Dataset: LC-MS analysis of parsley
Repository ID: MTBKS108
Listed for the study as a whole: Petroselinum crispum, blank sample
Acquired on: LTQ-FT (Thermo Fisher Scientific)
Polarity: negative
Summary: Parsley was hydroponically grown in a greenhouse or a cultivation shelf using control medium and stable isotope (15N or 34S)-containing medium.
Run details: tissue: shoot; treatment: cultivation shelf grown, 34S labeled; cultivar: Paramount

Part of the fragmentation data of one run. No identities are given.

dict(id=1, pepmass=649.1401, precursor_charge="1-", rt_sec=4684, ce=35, x=[336.9785, 367.2707, 521.1911, 575.3026, 602.2138, 603.0444, 604.2686, 605.3134, 612.7172, 631.2532], intensity=[5, 3, 5, 3, 9, 3, 8, 100, 3, 17])

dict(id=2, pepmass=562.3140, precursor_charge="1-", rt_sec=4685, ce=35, x=[269.1734, 270.0876, 431.2490, 432.2647, 502.7869, 503.4645, 504.4068], intensity=[14, 20, 3, 4, 8, 16, 100])

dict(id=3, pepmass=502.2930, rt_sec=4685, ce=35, x=[224.0205, 242.1791, 277.2908, 456.1943], intensity=[2, 2, 100, 11])

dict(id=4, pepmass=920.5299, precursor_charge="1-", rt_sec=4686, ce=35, x=[604.1232, 622.7063, 748.2066, 803.7859, 832.4731, 866.2287, 872.3408, 877.8231, 902.4485, 903.6223], intensity=[39, 28, 13, 100, 16, 23, 16, 34, 93, 24])

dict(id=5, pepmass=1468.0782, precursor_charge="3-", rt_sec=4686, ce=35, x=[1295.7498, 1310.5115, 1428.6155, 1432.6014, 1438.5757, 1443.2777, 1447.3359, 1453.2126, 1944.1830, 1965.9103], intensity=[13, 10, 11, 12, 100, 27, 39, 13, 10, 10])

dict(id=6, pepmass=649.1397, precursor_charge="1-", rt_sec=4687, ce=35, x=[391.2734, 504.7707, 565.1251, 601.9850, 602.5960, 603.4358, 605.2496, 605.8747, 627.0436, 631.1837], intensity=[5, 3, 9, 4, 12, 11, 100, 4, 4, 11])

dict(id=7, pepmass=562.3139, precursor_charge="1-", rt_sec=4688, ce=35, x=[269.0550, 270.1600, 432.2424, 502.2718, 503.3320, 504.4448], intensity=[13, 22, 6, 12, 22, 100])

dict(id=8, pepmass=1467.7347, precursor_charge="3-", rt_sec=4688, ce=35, x=[1295.7839, 1428.6951, 1432.6820, 1437.3961, 1438.6294, 1443.3253, 1447.3617, 1453.1804, 1944.2047, 1965.8478], intensity=[17, 16, 9, 10, 100, 40, 37, 12, 14, 10])

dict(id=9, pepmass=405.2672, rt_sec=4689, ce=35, x=[259.2759, 313.2904, 323.1831, 341.4062, 359.2956, 387.4672], intensity=[3, 2, 5, 22, 100, 17])

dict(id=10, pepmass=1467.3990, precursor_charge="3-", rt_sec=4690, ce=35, x=[1295.6577, 1310.4431, 1428.3116, 1432.3895, 1437.0801, 1438.2909, 1443.0553, 1447.0930, 1452.9174, 1965.8962], intensity=[14, 16, 20, 13, 14, 100, 40, 59, 14, 20])

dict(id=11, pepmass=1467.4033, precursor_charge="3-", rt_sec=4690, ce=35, x=[1295.8854, 1310.4883, 1428.5885, 1432.6754, 1438.5697, 1443.3108, 1447.3422, 1453.0607, 1944.1591, 1965.9086], intensity=[15, 10, 15, 15, 100, 32, 42, 15, 12, 9])

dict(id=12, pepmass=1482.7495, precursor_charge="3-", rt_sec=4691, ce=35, x=[1447.9972, 1454.2965, 1462.1913, 1954.8597], intensity=[15, 98, 100, 41])

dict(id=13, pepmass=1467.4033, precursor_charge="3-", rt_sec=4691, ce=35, x=[956.5106, 1295.6455, 1310.1497, 1437.0287, 1438.0892, 1446.7246, 1452.6823, 1593.7279, 1943.6354, 1950.6433], intensity=[19, 20, 29, 46, 100, 45, 23, 33, 21, 18])

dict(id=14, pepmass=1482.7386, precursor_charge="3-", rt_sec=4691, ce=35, x=[1453.8927], intensity=[100])

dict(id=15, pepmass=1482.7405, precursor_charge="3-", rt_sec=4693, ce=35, x=[646.2438], intensity=[100])

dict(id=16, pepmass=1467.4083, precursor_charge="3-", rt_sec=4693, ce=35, x=[1310.3030, 1428.4470, 1432.4413, 1437.2129, 1438.3485, 1443.0026, 1447.0643, 1453.1024, 1943.8362, 1966.0360], intensity=[9, 10, 24, 9, 100, 29, 27, 10, 14, 10])

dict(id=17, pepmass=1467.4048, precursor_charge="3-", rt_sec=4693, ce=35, x=[1123.5864, 1285.3503, 1350.7576, 1421.9862, 1436.9788, 1438.1385, 1442.9115, 1445.7675, 1450.4277, 1943.5494], intensity=[31, 32, 18, 19, 32, 100, 87, 20, 31, 27])

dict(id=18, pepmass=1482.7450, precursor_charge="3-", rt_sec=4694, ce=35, x=[611.3265, 1385.4324, 1458.9240, 1857.5363], intensity=[44, 50, 100, 41])

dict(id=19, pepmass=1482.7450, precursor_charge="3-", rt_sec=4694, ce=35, x=[1407.5009, 1443.0702], intensity=[100, 10])

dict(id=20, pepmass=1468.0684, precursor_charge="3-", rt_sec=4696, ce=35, x=[1295.6539, 1310.2810, 1428.3380, 1432.4443, 1438.3397, 1443.3153, 1447.1718, 1452.9728, 1943.8400, 1966.2113], intensity=[12, 10, 9, 17, 100, 22, 41, 15, 15, 8])

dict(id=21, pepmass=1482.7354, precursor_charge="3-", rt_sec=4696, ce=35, x=[1084.7073, 1454.1733], intensity=[47, 100])

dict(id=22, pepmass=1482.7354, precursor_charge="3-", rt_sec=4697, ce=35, x=[1483.1388], intensity=[100])

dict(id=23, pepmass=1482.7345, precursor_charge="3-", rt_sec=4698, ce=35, x=[1096.6589, 1315.6450], intensity=[50, 100])

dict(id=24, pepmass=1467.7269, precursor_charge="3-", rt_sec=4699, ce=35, x=[1228.8004, 1295.3483, 1309.9426, 1436.6630, 1438.0778, 1442.8976, 1569.8018, 1722.9467, 1943.6444, 1966.1593], intensity=[10, 14, 15, 28, 100, 56, 15, 24, 12, 9])

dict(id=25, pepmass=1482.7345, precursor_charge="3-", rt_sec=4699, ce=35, x=[1303.9436, 1307.3960, 1359.2355, 1374.2808, 1453.9000, 1458.7455, 1468.9716, 1838.9803, 1941.3162, 1987.0275], intensity=[22, 9, 15, 100, 41, 19, 26, 18, 10, 10])

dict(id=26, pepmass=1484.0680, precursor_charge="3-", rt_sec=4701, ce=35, x=[1006.4601, 1105.6177, 1152.1022, 1256.4963, 1309.8521, 1445.3760, 1453.5229, 1454.3895, 1459.1387, 1595.7679], intensity=[11, 21, 7, 10, 13, 18, 20, 40, 100, 26])

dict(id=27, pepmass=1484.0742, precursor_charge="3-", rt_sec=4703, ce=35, x=[905.4329, 1036.6134, 1303.4055, 1324.0129, 1421.8187, 1457.5983, 1458.9207, 1462.8033, 1669.6848, 1697.6007], intensity=[20, 48, 21, 26, 21, 16, 42, 100, 26, 20])

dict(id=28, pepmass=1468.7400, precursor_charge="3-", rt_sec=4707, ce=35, x=[1296.0092, 1310.5394, 1428.7800, 1432.9061, 1438.0819, 1438.8087, 1443.3915, 1447.4989, 1453.3463, 1944.3358], intensity=[16, 11, 13, 19, 10, 100, 31, 39, 19, 14])

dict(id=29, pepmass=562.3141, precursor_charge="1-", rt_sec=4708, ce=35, x=[269.1671, 502.3383], intensity=[2, 100])

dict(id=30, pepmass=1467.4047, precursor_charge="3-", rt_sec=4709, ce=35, x=[1295.8798, 1310.5452, 1433.0066, 1438.7064, 1443.5070, 1446.7986, 1447.5734, 1453.3314, 1944.7872, 1966.1732], intensity=[14, 9, 14, 100, 26, 8, 25, 18, 9, 15])

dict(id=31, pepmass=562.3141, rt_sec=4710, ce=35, x=[269.1569, 502.3632], intensity=[4, 100])

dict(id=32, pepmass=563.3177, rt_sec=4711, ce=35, x=[269.0969, 431.2264, 443.0226, 502.3163, 503.3752], intensity=[54, 9, 3, 16, 100])

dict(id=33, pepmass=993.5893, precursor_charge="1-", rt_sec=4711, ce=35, x=[476.2310, 478.4705, 560.7421, 666.5538, 712.8445, 878.7166, 929.4441, 957.4932, 963.4493, 975.5703], intensity=[100, 12, 5, 3, 3, 16, 5, 3, 10, 12])

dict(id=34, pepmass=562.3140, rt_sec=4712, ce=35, x=[269.0612, 502.3665], intensity=[4, 100])

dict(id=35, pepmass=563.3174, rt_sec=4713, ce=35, x=[269.0602, 270.1031, 311.0405, 409.4218, 413.0393, 431.2172, 502.5666, 503.3889, 504.3230, 545.4207], intensity=[78, 4, 5, 3, 4, 15, 23, 100, 3, 3])

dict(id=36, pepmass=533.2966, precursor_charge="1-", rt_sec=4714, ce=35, x=[191.2218, 251.2643, 252.9901, 361.3848, 416.1767, 431.0851, 487.1288, 497.4185, 501.4077, 516.2524], intensity=[5, 62, 5, 6, 7, 4, 100, 7, 6, 5])

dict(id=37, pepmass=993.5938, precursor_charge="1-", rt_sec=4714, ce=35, x=[279.1544, 280.1814, 476.2585, 478.2887, 516.2473, 525.4395, 779.9915, 828.7521, 913.6864, 919.2699], intensity=[19, 9, 100, 12, 21, 7, 7, 9, 12, 8])

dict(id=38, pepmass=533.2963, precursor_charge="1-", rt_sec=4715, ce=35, x=[251.3080, 253.1567, 399.2516, 457.1651, 459.2025, 473.1222, 487.1533, 489.3255, 491.2029, 515.5217], intensity=[53, 7, 3, 8, 10, 4, 100, 8, 3, 4])

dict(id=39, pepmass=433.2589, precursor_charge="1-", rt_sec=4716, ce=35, x=[145.0570, 153.0237, 163.0764, 287.3001, 387.0757, 414.7357, 415.4720, 418.1668, 419.1587], intensity=[100, 2, 2, 7, 5, 3, 3, 11, 3])

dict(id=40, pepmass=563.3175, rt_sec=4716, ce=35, x=[269.0850, 270.1231, 413.2575, 431.1765, 443.1662, 489.5208, 502.3623, 503.3649, 517.4417], intensity=[100, 5, 2, 23, 3, 2, 12, 76, 2])

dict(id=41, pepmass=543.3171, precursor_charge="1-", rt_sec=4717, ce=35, x=[221.1311, 275.3010, 293.1808, 345.1047, 375.3367, 497.0029, 499.8383, 505.2626, 507.6111, 525.6725], intensity=[64, 85, 98, 46, 22, 100, 23, 22, 34, 21])

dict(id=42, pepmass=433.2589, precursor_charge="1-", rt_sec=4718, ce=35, x=[145.0034, 162.9204, 287.2596, 387.0738, 415.4361, 418.1118], intensity=[100, 5, 13, 4, 3, 11])

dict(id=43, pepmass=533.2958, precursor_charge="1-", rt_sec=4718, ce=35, x=[251.2689, 253.0456, 365.4270, 449.1811, 453.2737, 487.2403, 489.4451, 501.2541, 516.2019], intensity=[32, 8, 2, 4, 2, 100, 2, 6, 3])

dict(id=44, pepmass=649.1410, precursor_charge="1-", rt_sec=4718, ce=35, x=[443.2903, 464.5259, 477.4332, 561.5675, 564.6266, 575.4767, 602.2901, 603.2626, 605.3156, 631.3379], intensity=[3, 5, 9, 3, 5, 5, 5, 10, 100, 5])

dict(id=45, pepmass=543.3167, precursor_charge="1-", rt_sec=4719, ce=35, x=[221.0958, 257.1328, 275.3321, 497.0753, 497.9225, 499.0029, 499.7039, 505.5437, 507.0523, 525.5504], intensity=[100, 17, 17, 97, 11, 17, 15, 14, 14, 27])

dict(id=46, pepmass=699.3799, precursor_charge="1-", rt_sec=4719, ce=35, x=[397.0129, 443.3403, 653.2510, 681.2198], intensity=[5, 2, 100, 3])

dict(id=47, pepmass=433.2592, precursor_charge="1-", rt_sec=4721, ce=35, x=[144.9431, 163.0304, 287.2514, 387.0990, 415.4969, 418.2848], intensity=[100, 3, 13, 4, 4, 3])

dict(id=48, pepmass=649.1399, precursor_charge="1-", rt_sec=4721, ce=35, x=[289.2932, 447.2246, 476.0921, 497.9207, 540.3047, 572.2366, 602.9611, 604.1903, 605.3002, 631.5864], intensity=[5, 5, 5, 4, 5, 3, 7, 3, 100, 4])

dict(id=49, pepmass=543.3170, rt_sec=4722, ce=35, x=[221.1615, 275.2512, 293.2211, 383.1173, 465.5045, 479.4045, 483.1531, 496.9538, 499.1077, 525.4220], intensity=[76, 27, 18, 14, 12, 47, 16, 100, 47, 77])

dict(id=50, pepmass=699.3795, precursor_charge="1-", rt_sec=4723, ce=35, x=[397.2648, 653.2400], intensity=[8, 100])

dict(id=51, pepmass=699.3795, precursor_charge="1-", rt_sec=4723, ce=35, x=[397.2802, 645.3755, 653.2561, 654.3566, 681.6285], intensity=[8, 3, 35, 100, 7])

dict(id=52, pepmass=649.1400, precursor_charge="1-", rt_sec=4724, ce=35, x=[335.0197, 461.3720, 566.8965, 587.5176, 603.2404, 604.6440, 605.4140, 626.8399, 627.5169, 631.4137], intensity=[12, 6, 5, 5, 12, 25, 100, 4, 6, 12])

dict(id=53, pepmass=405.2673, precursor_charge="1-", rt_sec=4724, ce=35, x=[341.3816, 359.3697, 361.1952, 387.4012], intensity=[32, 100, 4, 17])

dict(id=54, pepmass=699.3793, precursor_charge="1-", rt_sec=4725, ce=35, x=[397.1816, 398.2364, 415.4512, 467.3703, 653.2750, 654.2907, 656.3397, 681.5167, 682.3179, 683.7756], intensity=[4, 5, 3, 3, 57, 100, 2, 3, 3, 5])

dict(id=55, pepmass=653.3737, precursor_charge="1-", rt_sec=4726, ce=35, x=[235.0831, 253.1076, 287.1204, 305.2247, 397.2204, 415.2111], intensity=[6, 3, 5, 6, 100, 26])

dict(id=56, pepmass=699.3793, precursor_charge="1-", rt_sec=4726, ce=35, x=[415.2180, 416.2426, 477.7159, 521.5601, 529.5252, 653.7509, 654.4534, 655.3795, 669.1740, 683.3710], intensity=[3, 4, 4, 3, 3, 16, 22, 100, 4, 19])

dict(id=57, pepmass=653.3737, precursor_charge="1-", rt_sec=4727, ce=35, x=[235.1021, 287.0971, 305.2050, 397.2040, 398.2482, 415.2369, 416.2889, 566.5295, 610.4747, 636.0820], intensity=[10, 8, 10, 100, 70, 27, 28, 5, 7, 6])

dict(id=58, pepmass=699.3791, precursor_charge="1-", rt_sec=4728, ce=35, x=[398.1846, 467.4161, 640.5715, 653.2153, 654.3661, 681.6080, 682.4404], intensity=[5, 3, 3, 62, 100, 7, 7])

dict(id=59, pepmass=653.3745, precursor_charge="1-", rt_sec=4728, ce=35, x=[235.1401, 287.1552, 305.1259, 397.2426, 415.2890], intensity=[6, 3, 6, 100, 33])

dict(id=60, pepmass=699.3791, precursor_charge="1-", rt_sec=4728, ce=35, x=[398.1744, 434.2499, 613.2591, 617.4295, 653.4212, 654.6423, 655.4360, 657.3586, 683.3071, 684.6815], intensity=[4, 3, 5, 4, 19, 58, 100, 11, 9, 4])

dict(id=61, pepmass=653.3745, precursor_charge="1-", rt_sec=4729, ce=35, x=[235.0305, 255.3059, 305.1278, 306.1957, 397.1626, 398.2347, 415.2097, 416.2747, 608.4296, 636.3886], intensity=[5, 5, 6, 8, 100, 78, 51, 42, 8, 7])

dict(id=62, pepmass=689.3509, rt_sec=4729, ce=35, x=[225.1297, 235.0785, 287.0170, 305.1791, 397.2231, 415.2218, 534.8024, 639.5283, 642.6823, 653.2562], intensity=[5, 4, 4, 9, 100, 31, 4, 3, 5, 52])

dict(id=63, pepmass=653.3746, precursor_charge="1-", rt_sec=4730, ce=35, x=[235.0047, 287.1219, 305.2209, 397.2053, 415.1710], intensity=[6, 5, 6, 100, 38])

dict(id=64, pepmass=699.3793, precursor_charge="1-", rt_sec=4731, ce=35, x=[248.9629, 398.1565, 399.1923, 405.2822, 584.4991, 653.2339, 654.7131, 655.4394, 683.3167, 685.2968], intensity=[3, 2, 4, 2, 2, 4, 24, 100, 6, 2])

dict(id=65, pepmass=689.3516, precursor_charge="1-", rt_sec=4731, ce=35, x=[235.0213, 287.3286, 305.2505, 367.3036, 397.2625, 415.2666, 646.1201, 653.3124, 657.2219, 670.7481], intensity=[4, 6, 3, 2, 100, 41, 2, 47, 4, 4])

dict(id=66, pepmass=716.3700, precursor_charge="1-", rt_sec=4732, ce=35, x=[325.0555, 405.4022, 520.3860, 550.5922, 573.9478, 655.1353, 671.9374, 679.4551, 697.3588, 698.4283], intensity=[22, 22, 28, 37, 43, 22, 25, 37, 22, 100])

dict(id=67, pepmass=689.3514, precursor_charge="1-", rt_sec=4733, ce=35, x=[235.1698, 286.9651, 305.1385, 397.1657, 415.3213, 585.3614, 645.2408, 653.2261, 653.9423, 671.0859], intensity=[6, 5, 7, 100, 24, 3, 4, 54, 4, 3])

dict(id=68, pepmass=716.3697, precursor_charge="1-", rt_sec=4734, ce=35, x=[279.2915, 402.8107, 429.3679, 453.3774, 484.4192, 556.5779, 559.4894, 571.9669, 669.9416, 697.4488], intensity=[100, 12, 24, 12, 16, 20, 16, 22, 19, 39])

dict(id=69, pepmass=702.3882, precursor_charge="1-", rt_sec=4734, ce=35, x=[344.0340, 352.7123, 446.0916, 464.1057, 654.5714, 655.4586, 656.3763], intensity=[2, 4, 6, 12, 13, 13, 100])

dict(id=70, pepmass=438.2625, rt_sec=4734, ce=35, x=[196.0701, 241.1968], intensity=[2, 100])

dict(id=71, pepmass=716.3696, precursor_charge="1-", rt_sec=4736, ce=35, x=[255.1081, 325.2892, 344.7428, 423.3865, 462.9460, 479.2607, 628.3405, 636.6738, 643.8693, 698.2180], intensity=[32, 29, 32, 29, 35, 31, 32, 35, 45, 100])

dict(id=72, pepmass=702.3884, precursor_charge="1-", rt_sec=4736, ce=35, x=[399.2389, 416.2809, 446.3151, 464.3005, 646.8960, 654.2710, 655.6397, 656.4831, 684.0792, 685.7351], intensity=[6, 5, 8, 19, 5, 12, 54, 100, 11, 8])

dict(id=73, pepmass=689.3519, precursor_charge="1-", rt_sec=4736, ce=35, x=[305.1259, 397.1628, 398.1262, 415.2554, 416.2652, 490.3733, 595.0696, 653.2092, 654.3804, 671.2408], intensity=[6, 100, 66, 18, 20, 4, 10, 47, 52, 5])

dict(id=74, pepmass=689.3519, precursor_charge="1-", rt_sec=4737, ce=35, x=[305.1306, 397.1872, 398.1871, 399.3018, 415.3238, 416.2902, 417.2934, 653.2642, 654.1737, 655.4914], intensity=[10, 100, 25, 22, 65, 15, 15, 54, 32, 15])

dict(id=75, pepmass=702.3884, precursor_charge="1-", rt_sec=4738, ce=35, x=[397.1993, 399.2185, 446.3159, 464.1265, 465.2653, 653.7267, 654.7507, 655.6755, 656.4308, 684.3146], intensity=[4, 8, 5, 16, 4, 9, 16, 26, 100, 4])

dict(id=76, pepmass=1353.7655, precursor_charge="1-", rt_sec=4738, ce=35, x=[529.3548], intensity=[100])

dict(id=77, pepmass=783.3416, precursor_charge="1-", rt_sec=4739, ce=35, x=[451.1498, 549.7875, 650.2433, 653.3765, 684.7191, 695.2715, 699.2081, 737.1588], intensity=[3, 6, 5, 44, 4, 2, 14, 100])

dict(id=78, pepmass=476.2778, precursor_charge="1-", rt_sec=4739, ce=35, x=[279.2700], intensity=[100])

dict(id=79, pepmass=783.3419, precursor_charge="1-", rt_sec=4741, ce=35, x=[603.5020, 638.2811, 653.3071, 692.8013, 699.2816, 707.2715, 737.1666, 738.2262, 764.5372, 765.3969], intensity=[3, 4, 31, 3, 22, 7, 100, 5, 7, 3])

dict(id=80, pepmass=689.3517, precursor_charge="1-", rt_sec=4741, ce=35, x=[305.1677, 397.1531, 398.1973, 415.2429, 416.2926, 453.1953, 547.5894, 646.4516, 653.3102, 654.2806], intensity=[5, 100, 58, 50, 17, 8, 8, 11, 61, 68])

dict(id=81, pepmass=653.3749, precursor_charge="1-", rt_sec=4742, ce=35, x=[235.0321, 307.0786, 397.2497, 398.1351, 399.1189, 415.1882, 416.2942, 417.2164, 447.2476, 627.3035], intensity=[19, 10, 68, 82, 100, 25, 26, 43, 13, 14])

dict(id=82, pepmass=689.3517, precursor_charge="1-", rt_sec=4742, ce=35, x=[397.2823, 398.2286, 399.2290, 415.3607, 416.5057, 607.2715, 653.2376, 654.4166, 655.2956, 673.7411], intensity=[100, 36, 8, 27, 6, 4, 29, 17, 5, 7])

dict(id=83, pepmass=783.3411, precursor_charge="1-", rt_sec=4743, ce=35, x=[397.0898, 600.6386, 604.4779, 653.2732, 699.0408, 721.3265, 736.5014, 737.2693, 753.5729, 765.5195], intensity=[9, 14, 11, 100, 43, 19, 10, 77, 9, 6])

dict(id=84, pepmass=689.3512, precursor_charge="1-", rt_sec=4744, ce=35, x=[397.1898, 398.2504, 399.0355, 415.0704, 416.2701, 646.2584, 653.2872, 654.3525, 655.4742, 656.0889], intensity=[100, 21, 6, 15, 7, 7, 63, 13, 9, 7])

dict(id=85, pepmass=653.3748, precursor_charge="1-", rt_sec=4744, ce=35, x=[234.9769, 305.2305, 397.1885, 398.2001, 399.2829, 415.2483, 416.2603, 417.3102, 447.4128, 627.4656], intensity=[8, 10, 57, 93, 100, 12, 31, 19, 16, 17])

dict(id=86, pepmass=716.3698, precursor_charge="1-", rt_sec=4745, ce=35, x=[255.2370, 311.1714, 555.4722, 617.4725, 629.2851, 653.1358, 669.1201, 671.8581, 683.1774, 699.4900], intensity=[75, 56, 95, 100, 43, 58, 52, 42, 53, 66])

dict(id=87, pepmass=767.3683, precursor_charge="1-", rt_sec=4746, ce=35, x=[451.8911, 473.5320, 478.2491, 509.0836, 609.3340, 629.2134, 721.0775, 721.7200, 723.4875, 749.7255], intensity=[25, 35, 26, 28, 23, 28, 100, 64, 38, 25])

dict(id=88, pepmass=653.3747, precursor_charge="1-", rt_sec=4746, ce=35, x=[234.9600, 397.1745, 398.2554, 399.2161, 415.4323, 416.2856, 417.2946, 447.1782, 610.9377, 627.2872], intensity=[7, 76, 76, 100, 17, 37, 36, 36, 6, 21])

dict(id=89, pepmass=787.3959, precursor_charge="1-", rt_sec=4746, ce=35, x=[307.9513, 456.3737, 469.1952, 585.1710, 636.5693, 653.1432, 699.4053, 749.4105, 755.3969, 769.1879], intensity=[98, 100, 50, 59, 37, 69, 44, 63, 36, 76])

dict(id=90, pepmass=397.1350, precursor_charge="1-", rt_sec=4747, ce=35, x=[161.0524, 235.0321, 253.0205, 277.1252, 287.1153, 305.1678, 323.2526, 353.3701, 361.1406, 379.2463], intensity=[25, 100, 14, 22, 23, 47, 22, 21, 26, 42])

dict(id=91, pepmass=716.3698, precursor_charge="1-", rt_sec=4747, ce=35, x=[311.1456, 327.3396, 427.4712, 465.5182, 481.2515, 515.3906, 563.6578, 671.2131, 680.5463, 699.1379], intensity=[43, 36, 100, 42, 71, 52, 42, 98, 38, 99])

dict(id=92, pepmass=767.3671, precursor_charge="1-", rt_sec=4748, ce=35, x=[424.9928, 593.6337, 595.7039, 682.9830, 706.3342, 707.5433, 721.1733, 735.4282, 748.8159, 749.6863], intensity=[23, 24, 21, 33, 37, 22, 74, 21, 23, 100])

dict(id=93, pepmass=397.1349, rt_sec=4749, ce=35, x=[143.0186, 217.1606, 235.1480, 253.1399, 287.1422, 305.2107, 323.0429, 352.8954, 361.2383, 379.2680], intensity=[30, 29, 100, 53, 69, 31, 68, 29, 95, 63])

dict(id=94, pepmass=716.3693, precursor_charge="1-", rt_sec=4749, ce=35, x=[255.2740, 293.2303, 311.3282, 409.2689, 429.2824, 442.9626, 461.3857, 673.3997, 680.7252, 699.5454], intensity=[79, 52, 100, 37, 35, 34, 32, 37, 35, 57])

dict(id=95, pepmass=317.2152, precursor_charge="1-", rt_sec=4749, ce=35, x=[299.2994, 301.2553], intensity=[100, 3])

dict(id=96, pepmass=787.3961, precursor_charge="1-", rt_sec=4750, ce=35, x=[389.1455, 415.2589, 430.3234, 456.1514, 636.0731, 661.6901, 741.0375, 743.3359, 751.4987, 778.9905], intensity=[30, 18, 15, 67, 15, 38, 38, 100, 61, 54])

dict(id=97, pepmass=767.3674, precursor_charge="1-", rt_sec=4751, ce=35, x=[454.9496, 517.3203, 589.9430, 660.2065, 661.8207, 702.7408, 720.9857, 731.3723, 748.9107, 749.5656], intensity=[17, 21, 40, 16, 12, 38, 100, 12, 16, 48])

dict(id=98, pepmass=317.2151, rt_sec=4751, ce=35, x=[299.2653, 301.2398], intensity=[100, 3])

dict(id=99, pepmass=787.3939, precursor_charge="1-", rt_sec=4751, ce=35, x=[277.1778, 443.4891, 456.2715, 458.4764, 593.3858, 707.6270, 709.5797, 743.3250, 750.2308, 769.1137], intensity=[31, 19, 100, 18, 16, 18, 33, 16, 22, 36])

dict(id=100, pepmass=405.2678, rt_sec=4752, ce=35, x=[341.3743, 359.2781, 361.2237, 387.2617, 390.3835], intensity=[31, 100, 3, 21, 2])
